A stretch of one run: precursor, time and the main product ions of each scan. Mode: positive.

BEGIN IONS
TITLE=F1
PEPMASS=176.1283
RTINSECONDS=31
97.9681 7
113.1154 7
133.0297 8
140.1081 9
146.0165 8
158.1159 7
158.9676 11
169.0312 7
170.9632 11
176.1268 100
END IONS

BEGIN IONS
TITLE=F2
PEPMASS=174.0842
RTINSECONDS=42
84.9617 15
88.0876 13
98.9380 12
132.0493 20
152.9561 15
156.1085 14
165.0116 11
174.0825 100
END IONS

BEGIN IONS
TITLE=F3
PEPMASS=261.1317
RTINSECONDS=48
84.0818 8
112.0756 9
121.0752 10
171.0003 12
180.0683 8
219.1029 14
233.0090 9
240.0706 11
244.0027 13
261.1318 100
END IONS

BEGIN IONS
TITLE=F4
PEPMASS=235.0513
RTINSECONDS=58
100.9929 9
118.9993 13
163.0290 19
181.0419 18
189.0436 23
201.8744 11
207.0556 100
208.0617 12
225.0655 15
235.0502 78
END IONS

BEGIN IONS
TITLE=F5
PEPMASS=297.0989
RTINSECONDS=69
122.0707 35
130.0290 9
131.0177 9
141.0929 12
155.1131 9
220.0638 9
255.9897 10
256.9034 10
260.9228 9
297.1029 100
END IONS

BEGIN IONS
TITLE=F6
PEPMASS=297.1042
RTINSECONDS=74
122.0724 78
123.0751 8
179.1419 8
181.0455 14
191.0930 8
204.1355 10
205.1387 8
209.0862 15
291.9496 9
297.1031 100
END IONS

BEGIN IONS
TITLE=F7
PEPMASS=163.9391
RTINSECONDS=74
103.0569 6
109.0630 6
116.9673 7
117.0010 5
119.0535 12
120.0818 100
149.0149 5
163.9370 5
END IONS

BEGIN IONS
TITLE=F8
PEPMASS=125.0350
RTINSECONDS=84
84.9597 100
91.9565 6
102.9677 5
END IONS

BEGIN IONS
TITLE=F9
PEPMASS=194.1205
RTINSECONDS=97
133.0885 7
163.0777 7
164.1040 6
167.0794 8
170.9557 6
170.9844 9
171.0273 7
171.0800 6
171.9587 11
194.1175 100
END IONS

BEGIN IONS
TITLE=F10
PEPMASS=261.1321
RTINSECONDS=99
84.9623 44
122.0616 34
160.0935 42
185.9907 44
201.0691 35
214.1457 100
237.9064 35
243.1332 53
249.0666 58
251.9220 34
END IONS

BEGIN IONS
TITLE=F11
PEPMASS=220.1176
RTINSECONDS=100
90.0539 14
97.9923 8
103.0742 6
124.0637 6
131.0033 9
177.0058 7
180.9776 8
184.0905 8
202.1150 19
220.1206 100
END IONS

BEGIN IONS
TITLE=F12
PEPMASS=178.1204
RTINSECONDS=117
76.9267 7
91.0544 12
116.0007 6
117.0282 7
119.0481 12
138.0763 14
149.0108 4
178.1242 100
END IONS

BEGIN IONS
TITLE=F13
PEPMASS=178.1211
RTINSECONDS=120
97.9975 5
117.0603 5
119.0502 20
131.0010 4
154.9480 3
159.9227 3
167.0188 4
178.1229 100
END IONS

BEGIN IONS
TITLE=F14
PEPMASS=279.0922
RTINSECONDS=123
123.0789 14
136.0515 3
150.0710 3
183.0583 3
184.1700 3
210.0694 3
220.0760 7
251.0948 16
252.1023 3
279.0900 100
END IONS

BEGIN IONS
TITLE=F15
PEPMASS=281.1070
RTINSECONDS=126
81.0438 2
82.9212 2
122.0694 7
123.0793 23
124.0817 2
136.0789 2
165.0785 3
251.0986 2
279.0965 2
281.1078 100
END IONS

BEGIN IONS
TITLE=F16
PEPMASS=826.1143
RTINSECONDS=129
188.0698 18
189.0740 13
205.0970 45
245.9400 13
461.0005 10
477.9867 21
540.0067 12
558.0178 11
622.0287 100
623.0342 17
END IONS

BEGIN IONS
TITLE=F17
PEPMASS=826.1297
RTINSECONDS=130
188.0690 18
205.0998 14
326.8893 8
342.1952 9
414.0069 9
558.0272 11
570.2194 11
622.0300 100
623.0249 29
624.4099 8
END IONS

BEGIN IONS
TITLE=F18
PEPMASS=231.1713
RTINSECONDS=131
86.0964 25
113.0374 10
116.0693 17
129.0654 8
131.0044 7
166.0634 8
168.1380 10
170.0523 10
185.1628 25
231.1686 100
END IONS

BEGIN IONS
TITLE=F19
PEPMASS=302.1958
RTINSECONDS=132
102.0890 11
140.1132 10
146.1184 9
185.9941 11
209.2062 10
213.1520 11
221.9234 10
259.1083 8
294.1175 10
302.1944 100
END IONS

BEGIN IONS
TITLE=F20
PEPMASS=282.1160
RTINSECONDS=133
110.0704 47
123.0794 76
124.0862 100
133.0907 9
142.1002 13
221.1431 9
253.1115 16
255.1301 10
275.0369 10
280.1842 14
END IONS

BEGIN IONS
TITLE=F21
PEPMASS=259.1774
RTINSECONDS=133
121.0230 35
173.1215 45
184.9915 38
206.0355 35
230.0086 43
239.0569 35
242.0951 40
242.1497 98
243.1357 42
259.1743 100
END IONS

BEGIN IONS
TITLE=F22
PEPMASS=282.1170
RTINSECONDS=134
110.0722 34
123.0792 53
124.0872 100
125.0908 10
136.0611 19
144.0478 18
150.0683 9
201.0895 9
249.1335 9
253.1133 16
END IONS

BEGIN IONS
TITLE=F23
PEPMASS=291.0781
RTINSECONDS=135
95.0865 11
100.9929 23
144.0424 9
151.0291 9
163.0284 15
165.0596 9
178.9736 10
249.9522 10
289.0830 15
291.0794 100
END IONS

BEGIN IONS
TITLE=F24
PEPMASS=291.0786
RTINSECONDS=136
133.0140 9
139.0525 10
159.0353 15
171.1454 11
177.0463 15
191.0251 10
195.0589 21
221.0657 16
289.0875 41
291.0812 100
END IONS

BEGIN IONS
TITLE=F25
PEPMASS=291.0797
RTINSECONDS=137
177.0436 23
182.0208 8
207.0522 13
208.0926 7
246.9317 7
249.0405 9
280.9941 8
284.9030 7
289.0901 100
289.1292 8
END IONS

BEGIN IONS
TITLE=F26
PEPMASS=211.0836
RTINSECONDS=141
96.0438 11
116.0023 7
139.0392 6
147.0909 11
154.0617 9
189.0772 8
193.1240 10
206.9849 7
209.1236 7
211.0855 100
END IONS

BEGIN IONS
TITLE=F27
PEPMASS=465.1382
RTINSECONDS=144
140.0374 4
201.1076 4
228.0704 4
243.0893 5
255.0576 4
322.1027 4
378.0518 4
385.1360 4
407.0451 5
465.1375 100
END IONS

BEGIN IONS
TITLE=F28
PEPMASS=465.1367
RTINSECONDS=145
215.1333 10
232.0988 7
243.1197 8
248.0779 7
262.1032 9
321.2101 7
427.0280 8
462.6557 7
463.3197 8
465.1371 100
END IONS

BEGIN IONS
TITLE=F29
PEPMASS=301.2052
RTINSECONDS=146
89.0604 22
133.0860 25
177.1127 16
195.1234 2
239.1477 3
283.1751 100
284.1786 13
END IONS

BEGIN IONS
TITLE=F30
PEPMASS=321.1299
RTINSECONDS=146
261.1323 6
319.1369 100
321.1320 35
END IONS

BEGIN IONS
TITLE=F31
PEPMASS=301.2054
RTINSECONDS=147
89.0603 23
133.0860 27
134.0907 2
177.1126 14
195.1231 3
239.1495 3
283.1751 100
284.1788 13
285.1820 3
END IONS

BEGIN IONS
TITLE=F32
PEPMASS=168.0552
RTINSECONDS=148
84.9575 4
105.0482 3
125.9907 4
126.0428 17
135.0504 5
139.0521 22
144.9786 3
146.0408 4
148.0593 11
168.0557 100
END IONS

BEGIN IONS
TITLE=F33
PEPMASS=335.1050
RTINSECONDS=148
177.0415 3
221.0673 4
233.0671 2
251.0781 2
265.0982 4
275.1114 17
291.1211 3
331.8403 2
333.1150 100
335.1062 36
END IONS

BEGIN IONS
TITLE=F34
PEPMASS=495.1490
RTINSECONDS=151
85.0275 5
124.1210 7
205.0590 5
256.9989 5
287.0320 6
375.2043 12
397.1880 7
413.2363 7
493.1675 22
495.1512 100
END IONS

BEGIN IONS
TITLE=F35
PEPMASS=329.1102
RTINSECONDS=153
110.0702 16
122.0715 10
123.0797 31
124.0830 12
133.0913 15
177.1137 14
191.1305 10
253.1139 15
254.1118 9
329.1116 100
END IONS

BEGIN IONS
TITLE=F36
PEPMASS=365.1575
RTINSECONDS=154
159.0935 3
181.0569 3
182.0945 3
189.1116 3
251.0836 4
275.1105 3
277.0963 4
349.1628 3
363.1633 30
365.1571 100
END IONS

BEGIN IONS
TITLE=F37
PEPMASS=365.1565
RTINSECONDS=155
305.1573 11
363.1626 100
365.1578 44
END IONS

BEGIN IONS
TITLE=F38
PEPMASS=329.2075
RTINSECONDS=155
89.0602 100
90.0639 6
133.0862 97
134.0895 10
177.1121 45
178.1156 8
221.1372 7
239.1508 8
283.1768 8
327.2011 90
END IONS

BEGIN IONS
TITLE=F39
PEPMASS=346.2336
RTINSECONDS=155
89.0602 42
133.0862 44
177.1127 19
221.1387 5
239.1481 3
283.1758 4
327.2020 100
328.2059 32
329.2091 6
344.2281 6
END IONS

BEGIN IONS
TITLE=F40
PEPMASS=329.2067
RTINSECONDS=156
89.0603 87
133.0864 100
134.0885 9
177.1126 41
178.1152 6
221.1408 5
239.1485 5
283.1756 6
327.2024 73
329.2090 5
END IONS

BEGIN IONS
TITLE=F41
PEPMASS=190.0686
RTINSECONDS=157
126.9731 4
134.9913 5
139.0515 22
146.0409 9
148.0575 6
161.0144 5
161.0655 44
163.0307 8
168.0516 12
190.0681 100
END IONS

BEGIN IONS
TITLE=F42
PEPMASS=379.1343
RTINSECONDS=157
207.0588 5
211.0493 4
233.0695 5
277.1018 10
319.1313 17
321.1243 4
361.3126 3
377.1422 100
377.2117 3
379.1324 76
END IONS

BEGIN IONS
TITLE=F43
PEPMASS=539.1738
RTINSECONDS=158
101.0582 4
242.1503 6
260.1182 4
311.1347 4
333.0475 4
347.0831 5
419.2249 12
420.2336 6
504.1299 5
539.1715 100
END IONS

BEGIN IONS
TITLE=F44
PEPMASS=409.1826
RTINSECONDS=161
147.0374 2
157.0477 1
187.0569 2
256.8798 1
261.0496 2
312.0945 1
343.1429 1
346.2084 2
407.1893 29
409.1841 100
END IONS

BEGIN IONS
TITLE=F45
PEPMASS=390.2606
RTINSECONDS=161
89.0602 33
133.0863 35
177.1125 17
221.1379 5
283.1738 4
327.2007 3
371.2277 100
372.2314 21
373.2330 4
388.2540 17
END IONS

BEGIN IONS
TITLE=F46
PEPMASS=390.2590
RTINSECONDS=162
89.0603 37
133.0864 35
177.1125 18
205.0919 3
221.1387 5
327.1987 3
371.2279 100
372.2313 21
373.2330 5
388.2541 14
END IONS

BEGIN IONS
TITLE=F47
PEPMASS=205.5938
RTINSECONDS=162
126.0453 9
138.0453 6
139.0558 15
145.0176 21
148.0595 12
161.0654 73
163.0277 12
181.0424 5
183.0778 100
189.0439 16
END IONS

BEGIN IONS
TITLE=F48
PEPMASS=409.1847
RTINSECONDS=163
349.1839 10
350.1860 2
407.1891 100
409.1859 12
END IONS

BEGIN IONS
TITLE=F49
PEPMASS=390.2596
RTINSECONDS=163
89.0604 40
133.0862 46
177.1125 21
221.1385 6
283.1772 3
327.2008 5
371.2279 100
372.2313 21
373.2306 4
388.2547 15
END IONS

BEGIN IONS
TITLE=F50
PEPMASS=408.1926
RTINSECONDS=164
349.1845 56
350.1848 8
408.1929 100
END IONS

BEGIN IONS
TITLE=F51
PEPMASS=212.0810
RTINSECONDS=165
85.9635 6
91.0536 6
110.0330 6
117.0689 6
127.0054 5
148.0555 6
174.0764 6
183.0758 39
191.0327 6
212.0829 100
END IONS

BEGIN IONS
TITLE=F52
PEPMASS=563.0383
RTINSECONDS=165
157.0130 2
271.0334 8
293.0138 100
294.0183 18
295.0104 14
295.0927 2
311.0248 4
481.2605 5
549.2728 3
END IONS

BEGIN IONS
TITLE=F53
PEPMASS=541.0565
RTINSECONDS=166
92.0489 2
156.0116 38
157.0155 2
271.0323 100
272.0346 13
273.0279 10
END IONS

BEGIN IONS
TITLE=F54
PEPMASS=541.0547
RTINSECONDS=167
156.0117 37
157.0153 6
158.0087 2
271.0314 100
272.0318 12
273.0268 7
END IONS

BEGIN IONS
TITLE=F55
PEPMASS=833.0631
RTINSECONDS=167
293.0145 100
294.0180 12
295.0125 9
311.0222 3
563.0368 17
564.0366 5
565.0423 4
END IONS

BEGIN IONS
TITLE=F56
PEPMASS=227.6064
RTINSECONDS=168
139.0533 23
145.0169 14
161.0653 38
163.0284 15
181.0437 7
183.0792 60
189.0458 20
205.0919 100
206.0929 8
207.0528 32
END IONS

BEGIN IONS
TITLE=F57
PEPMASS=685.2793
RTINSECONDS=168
89.0580 9
133.0865 32
156.0126 9
177.1135 9
221.1452 5
271.0277 6
415.2535 100
416.2546 19
417.2680 5
570.2113 8
END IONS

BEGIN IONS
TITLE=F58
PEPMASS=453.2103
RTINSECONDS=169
393.2104 12
394.2147 3
451.2149 100
453.2134 15
END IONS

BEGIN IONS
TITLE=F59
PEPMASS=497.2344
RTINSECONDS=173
119.0852 2
126.0591 1
135.1145 1
176.0640 1
200.0279 1
269.1094 2
315.1549 1
488.1751 2
495.2416 24
497.2367 100
END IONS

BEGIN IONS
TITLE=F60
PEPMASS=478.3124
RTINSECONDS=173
89.0603 31
133.0862 35
177.1122 21
221.1384 8
265.1649 4
415.2540 4
459.2805 100
460.2844 24
461.2857 5
476.3069 56
END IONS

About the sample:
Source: Homo sapiens
MS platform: maXis
Preparation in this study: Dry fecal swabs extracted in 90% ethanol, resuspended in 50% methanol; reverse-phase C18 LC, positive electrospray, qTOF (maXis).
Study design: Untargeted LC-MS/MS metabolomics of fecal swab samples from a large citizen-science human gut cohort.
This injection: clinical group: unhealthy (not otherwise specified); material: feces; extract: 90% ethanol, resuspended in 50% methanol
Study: AmericanGut3K dataset
